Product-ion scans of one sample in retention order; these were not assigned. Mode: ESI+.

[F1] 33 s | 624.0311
331.9509   0.026
393.9710   0.037
455.9888   0.029
475.9921   0.037
477.9897   0.062
540.0050   0.137
541.0055   0.023
558.0163   0.056
622.0290   1.000
624.0303   0.036

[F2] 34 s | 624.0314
331.9516   0.022
393.9680   0.039
413.9760   0.027
415.9702   0.024
455.9848   0.029
475.9911   0.029
477.9895   0.058
540.0041   0.140
558.0120   0.050
622.0284   1.000
624.0321   0.030

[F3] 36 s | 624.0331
331.9516   0.022
393.9693   0.035
413.9754   0.028
415.9701   0.022
455.9874   0.033
475.9912   0.028
477.9887   0.061
540.0045   0.131
541.0070   0.022
558.0132   0.039
622.0282   1.000
624.0308   0.028

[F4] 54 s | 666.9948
233.1557   0.065
254.9942   0.052
323.9756   0.064
331.9417   0.058
332.2133   0.063
373.9625   0.058
414.9566   0.075
426.7997   0.055
457.9840   0.057
529.8464   0.080
539.9954   0.085
558.0105   0.118
602.0206   0.090
622.0305   1.000
622.1403   0.094
623.0259   0.275
624.0280   0.097
624.0833   0.067

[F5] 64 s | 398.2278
115.9588   1.000
133.9681   0.329
140.9958   0.126
197.0384   0.131
202.9726   0.122
212.9105   0.126
217.1799   0.135
271.9405   0.185
271.9997   0.128
287.9561   0.129
295.9729   0.156
316.9789   0.121
331.2189   0.343
331.9568   0.147
333.9528   0.149
338.1743   0.126
375.9608   0.136
377.2084   0.124

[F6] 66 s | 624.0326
393.9687   0.029
415.9735   0.022
455.9862   0.029
475.9922   0.025
477.9869   0.049
540.0042   0.123
558.0155   0.037
622.0290   1.000
624.0342   0.023

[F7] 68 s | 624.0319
393.9689   0.038
413.9739   0.023
415.9698   0.024
455.9856   0.026
475.9903   0.028
477.9883   0.050
540.0045   0.125
558.0152   0.053
622.0281   1.000

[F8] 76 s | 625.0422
289.9426   0.024
331.9519   0.037
351.9584   0.021
393.9690   0.057
413.9758   0.027
415.9715   0.034
455.9858   0.047
457.9842   0.021
475.9923   0.048
477.9868   0.084
478.9882   0.024
540.0037   0.167
541.0066   0.054
558.0120   0.075
622.0270   1.000
623.0305   0.393

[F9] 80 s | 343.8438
93.0433   0.174
110.0700   1.000
120.0802   0.223
129.0991   0.258
130.0854   0.199
147.1125   0.293
167.1156   0.200
184.1090   0.164
196.0588   0.185
205.9657   0.164
227.1357   0.154
231.1177   0.177
240.1326   0.401
244.1627   0.232
266.1605   0.248
295.1707   0.151
341.1755   0.176
342.1881   0.162

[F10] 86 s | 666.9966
120.0562   0.125
120.0796   0.244
129.1030   0.145
156.0803   0.176
156.1013   0.133
166.0986   0.121
181.0993   0.131
212.0931   0.171
229.1485   0.143
230.1129   0.148
327.1223   0.121
342.1670   0.147
540.0058   0.207
602.0196   0.157
622.0258   1.000
623.0159   0.193
624.0330   0.125
634.2916   0.125

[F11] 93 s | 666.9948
120.0784   0.084
125.0712   0.082
129.1069   0.108
207.1211   0.096
230.1244   0.096
235.7431   0.084
240.1831   0.081
285.0728   0.081
306.1667   0.090
380.6989   0.085
394.4851   0.092
454.1468   0.098
497.5704   0.092
540.0129   0.104
622.0339   1.000
623.0326   0.156
623.1074   0.092
631.7660   0.085

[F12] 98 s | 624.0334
331.9545   0.023
393.9683   0.024
413.9742   0.025
455.9844   0.024
475.9902   0.028
477.9870   0.041
540.0038   0.103
558.0145   0.033
622.0284   1.000
624.0300   0.022

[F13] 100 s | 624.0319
331.9518   0.021
393.9686   0.036
413.9744   0.025
415.9719   0.023
455.9834   0.025
475.9919   0.031
477.9876   0.049
540.0046   0.121
558.0154   0.046
622.0278   1.000
624.0347   0.023

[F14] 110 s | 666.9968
116.0672   0.158
132.9819   0.153
158.0694   0.162
167.1172   0.160
230.1109   0.186
243.9748   0.174
348.1643   0.160
351.9429   0.266
358.1039   0.153
395.1211   0.158
416.2104   0.158
459.2061   0.169
532.2424   0.169
540.0092   0.233
554.9127   0.153
587.2921   0.167
622.0333   1.000
623.0219   0.292

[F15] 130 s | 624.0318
393.9695   0.041
413.9742   0.030
415.9699   0.025
455.9861   0.029
475.9905   0.033
477.9896   0.060
540.0048   0.143
558.0164   0.044
622.0287   1.000
624.0287   0.037

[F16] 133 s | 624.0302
331.9517   0.028
393.9696   0.041
413.9771   0.030
415.9695   0.024
455.9851   0.028
475.9913   0.030
477.9889   0.057
540.0053   0.142
558.0151   0.052
622.0284   1.000
624.0344   0.032

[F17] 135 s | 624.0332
393.9672   0.040
413.9737   0.026
415.9733   0.025
455.9870   0.030
475.9938   0.035
477.9877   0.068
540.0047   0.145
541.0095   0.025
558.0146   0.047
622.0298   1.000
624.0318   0.028

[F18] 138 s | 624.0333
289.9419   0.022
331.9539   0.029
351.9583   0.025
393.9693   0.041
413.9772   0.032
415.9730   0.035
455.9875   0.039
475.9951   0.043
477.9889   0.086
540.0040   0.164
541.0062   0.026
558.0145   0.053
622.0293   1.000
624.0364   0.037

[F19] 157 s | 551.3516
155.0626   0.078
163.1454   0.088
226.1081   0.069
249.1689   0.147
251.1274   0.075
277.2242   0.069
279.1505   0.091
287.0938   0.078
313.2140   0.074
321.2505   0.087
327.2392   0.101
327.2725   0.075
380.1799   0.088
466.2445   0.068
494.0011   0.069
548.3492   0.070
549.3830   0.078
551.3497   1.000

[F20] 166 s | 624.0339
331.9518   0.042
351.9571   0.028
393.9687   0.051
413.9747   0.025
415.9722   0.032
455.9868   0.031
475.9933   0.041
477.9908   0.062
540.0056   0.169
541.0070   0.032
558.0159   0.063
622.0294   1.000
624.0334   0.050

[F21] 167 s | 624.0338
331.9530   0.028
393.9684   0.053
413.9748   0.030
415.9734   0.041
455.9877   0.038
475.9931   0.047
477.9895   0.068
540.0051   0.157
558.0153   0.063
622.0278   1.000
624.0316   0.031

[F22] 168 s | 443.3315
93.0722   0.110
119.0849   0.095
162.9120   0.086
179.9859   0.108
186.0470   0.086
190.8988   0.088
195.0934   0.099
226.0545   0.088
234.1197   0.097
237.0486   0.108
285.7987   0.083
322.1578   0.092
327.2319   0.095
328.2300   0.108
331.1100   0.131
357.1948   0.103
401.2420   0.122
443.3300   1.000

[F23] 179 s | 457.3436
91.0545   0.080
104.0095   0.072
121.0191   0.095
137.0938   0.088
184.8967   0.065
190.9018   0.111
201.1199   0.075
217.2013   0.070
254.0438   0.102
299.2578   0.103
321.1886   0.067
345.7514   0.065
355.2294   0.083
384.2611   0.075
385.3724   0.070
439.3140   0.065
455.1316   0.079
457.3461   1.000

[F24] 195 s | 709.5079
111.1209   0.073
112.1269   0.079
123.1169   0.125
137.1519   0.073
139.1457   0.070
207.2090   0.074
240.2450   0.070
243.2246   0.069
274.1288   0.077
361.8686   0.089
475.7486   0.075
536.1902   0.092
537.4857   1.000
537.6226   0.074
537.7747   0.080
538.4899   0.302
645.0063   0.070
673.4781   0.080

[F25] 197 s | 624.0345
289.9464   0.024
331.9505   0.031
351.9619   0.033
393.9695   0.042
413.9762   0.031
415.9733   0.027
455.9864   0.032
475.9913   0.042
477.9867   0.077
540.0052   0.165
558.0161   0.055
622.0287   1.000
624.0297   0.038

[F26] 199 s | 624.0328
331.9522   0.027
393.9712   0.044
413.9759   0.024
415.9699   0.041
455.9881   0.039
475.9919   0.054
477.9861   0.068
540.0046   0.165
541.0082   0.020
558.0178   0.055
622.0284   1.000
624.0367   0.025

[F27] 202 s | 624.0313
329.9590   0.021
331.9539   0.025
393.9707   0.039
413.9759   0.032
415.9709   0.034
455.9862   0.039
475.9926   0.037
477.9889   0.065
540.0058   0.185
558.0175   0.065
622.0283   1.000
624.0325   0.034

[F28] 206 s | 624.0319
289.9411   0.022
331.9523   0.022
393.9698   0.043
413.9762   0.031
415.9723   0.021
455.9880   0.036
457.9843   0.020
475.9933   0.035
477.9880   0.074
540.0050   0.171
541.0087   0.027
558.0154   0.055
622.0300   1.000
624.0337   0.036

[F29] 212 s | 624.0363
289.9424   0.024
331.9516   0.034
393.9694   0.049
413.9760   0.024
415.9727   0.033
455.9883   0.056
475.9931   0.050
477.9883   0.081
540.0048   0.186
541.0114   0.034
558.0178   0.083
622.0280   1.000
624.0338   0.044

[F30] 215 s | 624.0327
331.9515   0.034
351.9583   0.022
393.9713   0.047
413.9753   0.027
415.9708   0.037
455.9861   0.049
475.9919   0.052
477.9897   0.078
540.0061   0.189
541.0114   0.028
558.0166   0.054
622.0292   1.000
624.0320   0.031

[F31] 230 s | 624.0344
331.9534   0.023
351.9557   0.022
393.9698   0.037
413.9747   0.031
415.9723   0.029
455.9874   0.034
475.9941   0.040
477.9885   0.072
540.0058   0.146
541.0114   0.021
558.0189   0.056
622.0284   1.000
624.0325   0.037

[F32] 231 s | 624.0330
289.9423   0.025
331.9521   0.024
393.9697   0.051
413.9759   0.029
415.9723   0.029
455.9851   0.037
475.9927   0.049
477.9894   0.076
540.0054   0.161
541.0065   0.021
558.0134   0.065
622.0294   1.000
624.0355   0.043

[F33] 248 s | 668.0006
129.1070   0.170
167.0095   0.133
179.0058   0.158
242.0910   0.135
327.8983   0.135
332.1270   0.143
345.1596   0.131
352.9546   0.143
459.1469   0.176
477.9832   0.149
506.4382   0.131
534.9935   0.143
551.1593   0.133
579.9408   0.135
622.0208   1.000
623.0269   0.622
630.9877   0.137
646.1267   0.143

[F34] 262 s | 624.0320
331.9539   0.022
393.9693   0.038
413.9747   0.023
415.9718   0.026
455.9858   0.031
475.9934   0.036
477.9882   0.067
540.0048   0.141
558.0151   0.041
622.0287   1.000
624.0322   0.025

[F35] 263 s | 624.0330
331.9515   0.027
393.9689   0.033
413.9763   0.031
415.9704   0.025
455.9862   0.033
475.9919   0.041
477.9888   0.054
540.0051   0.152
558.0162   0.044
622.0281   1.000
624.0340   0.028

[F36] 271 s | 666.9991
110.0729   0.121
129.1049   0.172
157.1062   0.115
230.1067   0.153
238.0898   0.110
244.1099   0.141
289.9770   0.118
298.1885   0.112
392.6870   0.110
479.7054   0.132
483.5882   0.116
540.0026   0.172
602.0154   0.133
602.0469   0.138
602.1542   0.118
622.0286   1.000
623.0258   0.305
645.2925   0.122

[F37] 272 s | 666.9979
110.0704   0.245
129.1028   0.150
209.0927   0.097
240.1123   0.099
354.1763   0.102
379.2290   0.095
399.7177   0.099
477.9855   0.099
489.8985   0.097
539.9730   0.101
540.0146   0.220
558.0056   0.117
602.0218   0.149
622.0268   1.000
622.1381   0.117
623.0115   0.126
623.0501   0.246
660.5449   0.110

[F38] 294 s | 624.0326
331.9543   0.022
351.9578   0.021
393.9706   0.035
413.9738   0.026
415.9702   0.027
455.9862   0.027
475.9929   0.035
477.9881   0.060
540.0057   0.129
541.0096   0.021
558.0155   0.050
622.0286   1.000
624.0319   0.027

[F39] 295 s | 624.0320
393.9681   0.029
413.9734   0.022
415.9722   0.021
455.9856   0.031
475.9906   0.025
477.9876   0.064
540.0048   0.125
541.0048   0.021
558.0140   0.043
622.0285   1.000
624.0323   0.021

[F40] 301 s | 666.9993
250.1389   0.074
269.9363   0.060
319.0394   0.051
335.0122   0.062
414.9416   0.053
477.9700   0.120
495.9134   0.053
532.4119   0.052
539.9999   0.073
558.1011   0.080
602.0223   0.070
602.0857   0.064
620.6339   0.061
621.9270   0.089
622.0240   1.000
622.6608   0.059
623.0270   0.175
624.0376   0.112

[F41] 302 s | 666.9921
195.0791   0.067
265.9751   0.065
289.9430   0.056
318.9577   0.068
349.9467   0.057
420.0305   0.071
420.6581   0.065
469.1240   0.062
491.4394   0.056
497.0294   0.071
525.1260   0.064
540.0057   0.117
558.0228   0.064
602.0047   0.071
621.9319   0.057
622.0289   1.000
623.0153   0.222
623.0870   0.067

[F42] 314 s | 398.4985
110.0692   0.136
113.9691   0.141
115.9599   1.000
133.9703   0.254
140.9959   0.311
193.0301   0.140
194.0394   0.140
227.9860   0.157
245.9366   0.184
256.8960   0.138
262.9753   0.131
285.9479   0.175
307.9605   0.143
310.0045   0.161
316.9747   0.141
373.9570   0.200
375.9708   0.131
380.9821   0.131

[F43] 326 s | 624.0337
393.9701   0.034
413.9743   0.022
415.9714   0.026
455.9854   0.038
475.9910   0.032
477.9885   0.055
540.0048   0.120
558.0145   0.050
622.0289   1.000
624.0314   0.023

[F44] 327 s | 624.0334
331.9528   0.025
393.9690   0.039
413.9758   0.021
455.9872   0.030
475.9922   0.036
477.9873   0.055
540.0052   0.132
541.0059   0.022
558.0158   0.054
622.0286   1.000
624.0304   0.024

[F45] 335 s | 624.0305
393.9676   0.033
413.9756   0.025
455.9869   0.023
475.9924   0.035
477.9870   0.052
540.0041   0.123
541.0058   0.024
558.0142   0.043
622.0283   1.000
624.0311   0.026

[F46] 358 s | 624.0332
331.9530   0.023
351.9600   0.024
393.9679   0.042
413.9770   0.029
415.9695   0.025
455.9868   0.037
475.9925   0.047
477.9877   0.072
540.0056   0.136
541.0052   0.021
558.0146   0.066
622.0289   1.000
624.0312   0.031

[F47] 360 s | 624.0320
331.9530   0.023
393.9702   0.039
413.9760   0.034
415.9707   0.025
455.9862   0.034
475.9931   0.036
477.9881   0.065
540.0050   0.147
541.0081   0.023
558.0146   0.049
622.0278   1.000
624.0334   0.040

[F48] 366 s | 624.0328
331.9529   0.027
393.9694   0.042
413.9760   0.028
415.9698   0.023
455.9868   0.038
475.9912   0.049
477.9885   0.066
540.0052   0.141
558.0164   0.058
622.0281   1.000
624.0333   0.027

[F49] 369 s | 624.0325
331.9548   0.033
393.9687   0.039
413.9743   0.021
415.9716   0.020
455.9865   0.050
475.9928   0.037
477.9876   0.066
540.0057   0.150
541.0035   0.025
558.0154   0.051
622.0281   1.000
624.0342   0.022

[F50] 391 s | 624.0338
331.9534   0.037
393.9695   0.037
415.9736   0.038
455.9890   0.048
475.9920   0.053
477.9877   0.077
540.0051   0.174
541.0068   0.035
558.0142   0.049
622.0278   1.000
624.0320   0.033

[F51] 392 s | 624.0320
331.9503   0.026
393.9696   0.050
413.9729   0.023
415.9697   0.027
455.9859   0.036
475.9934   0.046
477.9867   0.055
540.0029   0.147
541.0053   0.025
558.0120   0.065
622.0297   1.000
624.0369   0.039

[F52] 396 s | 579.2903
150.0177   0.070
204.9175   0.084
215.2338   0.061
235.0847   0.070
245.0879   0.074
281.2634   0.072
297.2354   0.074
297.6879   0.080
301.0411   0.070
301.1400   1.000
301.1819   0.064
302.1407   0.181
303.1298   0.073
306.2505   0.078
313.1992   0.065
316.1988   0.070
367.1978   0.080
392.1283   0.070

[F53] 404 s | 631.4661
116.0695   0.033
133.0806   0.033
175.1045   0.027
219.1180   0.051
223.0666   0.026
227.9110   0.031
231.2027   0.037
295.1724   0.030
325.2208   0.080
326.2038   0.027
326.2290   0.042
327.2278   1.000
328.2303   0.312
329.2409   0.103
329.3146   0.031
333.1602   0.028
341.2047   0.032
366.2790   0.028

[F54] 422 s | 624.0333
351.9607   0.025
393.9713   0.043
413.9766   0.040
415.9718   0.030
455.9847   0.034
475.9941   0.060
477.9889   0.078
540.0053   0.161
541.0062   0.034
558.0183   0.068
622.0294   1.000
624.0344   0.022

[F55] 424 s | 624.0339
289.9424   0.024
331.9549   0.025
351.9594   0.024
393.9699   0.046
413.9778   0.035
415.9702   0.038
455.9862   0.036
475.9955   0.033
477.9927   0.076
540.0056   0.147
541.0037   0.024
558.0146   0.065
622.0294   1.000
624.0292   0.024

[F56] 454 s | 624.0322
289.9403   0.021
331.9512   0.031
351.9601   0.023
393.9688   0.060
413.9774   0.026
415.9708   0.032
455.9871   0.039
475.9893   0.039
477.9889   0.086
540.0066   0.180
541.0106   0.027
558.0168   0.057
622.0283   1.000
624.0313   0.038

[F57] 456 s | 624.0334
331.9526   0.031
393.9687   0.050
413.9779   0.035
415.9721   0.033
455.9876   0.031
475.9913   0.050
477.9892   0.089
540.0045   0.181
541.0050   0.024
558.0146   0.077
622.0284   1.000
624.0343   0.022

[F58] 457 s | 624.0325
331.9532   0.024
393.9702   0.052
413.9754   0.034
415.9718   0.033
455.9890   0.048
475.9928   0.034
477.9904   0.086
540.0046   0.198
541.0056   0.030
558.0153   0.066
622.0294   1.000
624.0350   0.034

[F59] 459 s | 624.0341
289.9441   0.025
331.9542   0.021
351.9601   0.025
393.9697   0.046
413.9774   0.031
415.9721   0.027
455.9851   0.033
475.9908   0.049
477.9868   0.088
540.0067   0.191
541.0114   0.024
558.0190   0.058
622.0300   1.000
624.0345   0.041

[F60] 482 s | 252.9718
113.9633   0.184
114.9720   0.116
115.9612   1.000
116.9585   0.103
117.9583   0.723
119.9562   0.357
128.9594   0.189
133.9754   0.105
136.9772   0.112
137.9280   0.118
153.9384   0.125
163.0464   0.110
164.9990   0.112
188.0422   0.134
194.9237   0.127
195.9048   0.116
208.8853   0.127
224.9200   0.116

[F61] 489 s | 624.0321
393.9695   0.031
413.9754   0.022
415.9696   0.022
455.9886   0.035
475.9927   0.040
477.9882   0.057
540.0046   0.138
558.0156   0.051
622.0292   1.000
624.0323   0.029

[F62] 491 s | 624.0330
331.9536   0.024
393.9691   0.032
413.9776   0.024
415.9695   0.029
455.9846   0.031
475.9920   0.037
477.9876   0.066
540.0046   0.153
541.0075   0.025
558.0162   0.060
622.0292   1.000
624.0322   0.025

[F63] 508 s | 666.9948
122.0816   0.091
129.1025   0.146
144.0524   0.101
230.1189   0.156
235.1516   0.093
266.8189   0.114
296.1567   0.104
332.9243   0.097
359.2147   0.097
401.0943   0.101
460.1748   0.097
477.9871   0.121
505.0436   0.105
519.9871   0.104
521.7431   0.097
602.0273   0.143
622.0245   1.000
623.0416   0.178

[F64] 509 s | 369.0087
100.9687   1.000
120.9769   0.589
129.1024   0.445
130.0732   0.428
182.0772   0.422
214.9218   0.422
247.9285   0.526
253.0842   0.416
274.9299   0.439
285.9431   0.480
298.9719   0.422
307.6854   0.474
309.0013   0.497
315.0475   0.428
317.0086   0.445
321.0772   0.515
331.9568   0.705
355.9574   0.416

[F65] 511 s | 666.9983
120.0825   0.090
137.0749   0.078
178.0628   0.087
206.9741   0.081
337.3383   0.081
393.9492   0.114
399.2174   0.077
415.9657   0.101
418.1754   0.079
439.9964   0.079
477.9789   0.082
540.0056   0.128
551.3632   0.110
611.5461   0.088
622.0325   1.000
623.0339   0.137
658.3352   0.079
665.3512   0.086

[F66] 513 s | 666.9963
136.0412   0.111
136.0783   0.120
166.9323   0.112
203.1060   0.115
229.1309   0.172
290.9188   0.120
291.9368   0.139
340.1002   0.114
348.9215   0.107
414.0354   0.111
430.9248   0.123
477.9975   0.139
530.2817   0.131
543.3287   0.117
596.4271   0.107
617.6420   0.122
622.0316   1.000
623.0290   0.351

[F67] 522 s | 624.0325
393.9700   0.035
413.9750   0.025
415.9716   0.023
455.9860   0.028
475.9934   0.038
477.9884   0.067
540.0046   0.142
541.0067   0.022
558.0154   0.052
622.0284   1.000
624.0334   0.026

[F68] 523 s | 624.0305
393.9677   0.032
413.9743   0.026
455.9867   0.029
475.9925   0.036
477.9874   0.056
540.0046   0.118
558.0150   0.044
622.0281   1.000
624.0338   0.025

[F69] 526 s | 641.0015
129.1014   0.144
163.0260   0.162
222.0435   0.162
293.1302   0.155
301.7035   0.151
339.1551   0.155
393.2270   0.146
429.1812   0.164
432.8044   0.146
446.8904   0.146
466.1971   0.155
482.7231   0.153
502.0769   0.191
522.7560   0.171
582.0053   0.177
592.7241   0.169
598.1857   0.157
602.0195   1.000

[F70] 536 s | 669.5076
278.1547   0.095
286.9924   0.111
312.1255   0.089
316.9410   0.108
333.9657   0.087
336.0796   0.089
390.8810   0.099
406.1376   0.098
520.0035   0.114
540.0030   0.127
542.0132   0.102
558.0173   0.112
566.8697   0.102
601.9346   0.090
602.0250   0.235
603.0307   0.141
622.0258   1.000
623.0244   0.402

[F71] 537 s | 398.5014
115.9597   1.000
116.9569   0.113
133.9694   0.388
157.9645   0.090
204.9713   0.093
206.9667   0.089
212.9155   0.109
242.9264   0.094
247.9296   0.140
247.9773   0.102
271.9384   0.198
289.9439   0.121
291.9344   0.093
316.9790   0.099
351.9478   0.090
373.9622   0.115
375.9617   0.173
393.9685   0.161

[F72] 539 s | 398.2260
115.9591   1.000
117.9615   0.141
133.9724   0.141
227.9236   0.141
247.9308   0.241
267.9377   0.129
269.9315   0.178
271.9324   0.149
288.9285   0.138
289.9432   0.154
295.9732   0.141
309.9397   0.151
311.9475   0.157
331.9543   0.288
353.9468   0.192
373.9608   0.247
393.9631   0.196
395.9538   0.186

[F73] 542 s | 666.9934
290.9369   0.063
331.9555   0.056
352.9319   0.056
374.0729   0.055
416.9811   0.065
463.8095   0.052
474.7770   0.068
477.9962   0.071
508.7303   0.059
519.9964   0.116
539.9991   0.195
542.6709   0.073
557.9969   0.070
581.7368   0.058
584.2758   0.067
617.9582   0.053
622.0267   1.000
623.0361   0.206

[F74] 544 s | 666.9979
266.9390   0.071
269.9417   0.082
290.9188   0.065
331.2073   0.065
333.9550   0.078
372.0304   0.068
411.9954   0.090
455.9775   0.078
477.9976   0.081
499.8523   0.068
514.5443   0.161
539.9926   0.224
540.0347   0.150
559.0458   0.065
602.0082   0.089
622.0245   1.000
622.1502   0.075
623.0295   0.131

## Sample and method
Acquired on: maXis
Sample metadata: run type: blank
Dataset: Cave Bacteria Metabolic Profiling
